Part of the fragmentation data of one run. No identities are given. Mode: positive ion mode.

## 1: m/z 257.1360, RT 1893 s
257.1360 999
243.0784 75
63.9648 61
61.9720 58
88.9206 58
230.7995 55
135.9426 51

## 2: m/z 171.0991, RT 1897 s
171.0992 999
111.0807 88
89.0710 69
93.0701 65
83.0857 55
153.0910 55
104.0886 54
107.0857 54
90.0724 51

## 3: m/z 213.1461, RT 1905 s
213.1462 999
135.1165 43
73.9686 41

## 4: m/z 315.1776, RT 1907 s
315.1777 999
154.0907 33
109.0318 28

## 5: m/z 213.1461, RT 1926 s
213.1464 999
112.2255 48
141.7551 40
184.5712 39
53.5407 38
127.7222 38
197.3117 37
121.9350 37
62.8692 36
53.4106 34
88.7031 33

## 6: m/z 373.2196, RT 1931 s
373.2193 999
184.8826 40
121.0692 39

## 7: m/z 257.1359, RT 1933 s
257.1360 999
191.9028 61
110.1175 56
201.7666 54
107.0958 53
187.9592 52
143.8730 52
107.0999 49

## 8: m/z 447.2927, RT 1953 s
447.2928 999
149.0233 118
152.0840 54
73.0306 52
75.1099 50
66.0151 47

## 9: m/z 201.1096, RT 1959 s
201.1104 999
123.1167 133
81.0700 83
151.0752 81
136.0048 64
123.0804 56
169.1213 47

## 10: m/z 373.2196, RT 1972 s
373.2196 999
123.8524 38
264.7948 35
56.9426 35
67.0627 32

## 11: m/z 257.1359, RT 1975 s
257.1362 999
217.2398 221
79.0221 53
84.0158 47

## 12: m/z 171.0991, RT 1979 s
171.0993 999
69.0699 88
153.0911 80
83.0854 80
89.0709 76
111.0443 75
77.0388 57
93.0699 53
68.0611 52

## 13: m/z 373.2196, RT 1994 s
373.2196 999
178.1483 60
298.9869 42
111.8474 38
145.1069 37
337.1091 35
56.9656 35

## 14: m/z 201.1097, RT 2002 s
201.1103 999
123.1170 134
80.0912 58
117.0029 58
177.9074 58
123.0013 57
95.0853 55
168.0242 51
163.9729 51
156.8916 50
67.0028 48

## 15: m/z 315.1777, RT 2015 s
315.1779 999
193.1117 33
224.0548 28
70.0031 28
249.9614 27

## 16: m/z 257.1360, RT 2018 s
257.1362 999
170.0110 101
179.9329 75
76.9802 72
226.0404 71
232.0044 69
177.1696 63
106.0018 62
221.9346 55

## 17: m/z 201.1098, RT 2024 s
201.1101 999
123.1167 148
151.0750 78
129.0526 58
81.0700 57
125.8615 55
83.0857 52

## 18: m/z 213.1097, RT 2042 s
213.1098 999
88.9734 85
168.1176 81
73.9863 80
175.1155 76
135.8600 72
98.9660 70

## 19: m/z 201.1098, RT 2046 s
201.1102 999
123.1168 103
132.8605 49
161.0824 47
178.8650 42
151.9322 38

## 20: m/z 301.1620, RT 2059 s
301.1622 999
248.0240 69
83.8799 54

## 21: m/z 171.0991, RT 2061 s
171.0992 999
154.0866 114
125.0961 88
89.0712 87
69.0700 63
72.0445 54
107.0855 49
104.1073 41
113.9526 38
101.1306 35
60.9732 32

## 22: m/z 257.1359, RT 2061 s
257.1359 999
75.9778 48
216.2639 42
175.9658 37
76.9146 35
61.0404 35

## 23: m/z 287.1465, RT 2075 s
287.1467 999
111.1169 272
219.2466 220
69.0701 108
82.0261 87
70.1004 83

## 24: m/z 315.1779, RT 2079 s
315.1780 999
148.8884 50
246.0065 47
304.3444 43
96.9097 43
272.9711 37

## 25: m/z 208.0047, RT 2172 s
184.9888 999
161.9728 522
59.0494 74
190.1671 36

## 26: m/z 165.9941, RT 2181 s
142.9783 999
156.9575 232
160.9888 214
119.9623 209
73.0648 132
137.9729 71
59.0494 43
87.0442 41
101.9516 40
120.0888 36
122.0190 36
83.9411 34

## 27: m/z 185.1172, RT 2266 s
167.1067 999
107.0855 984
69.0700 983
161.9730 931
83.0856 887
139.1118 855
121.1012 815
149.1326 769
185.1154 755
97.1013 666
149.0962 553
167.1432 536
125.0962 385
97.0648 368
123.1169 307
55.0545 299
81.0700 292
93.0700 292
109.1012 281
95.0856 271
117.9798 268
57.0702 260
109.0648 247
111.0805 242
85.0648 233
71.0492 217
111.1169 167
71.0856 157

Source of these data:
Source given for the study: environmental samples
Material: algae extract 5% in marine DOM
Method: laboratory 24
Extract: PPL solid-phase extraction
Dataset: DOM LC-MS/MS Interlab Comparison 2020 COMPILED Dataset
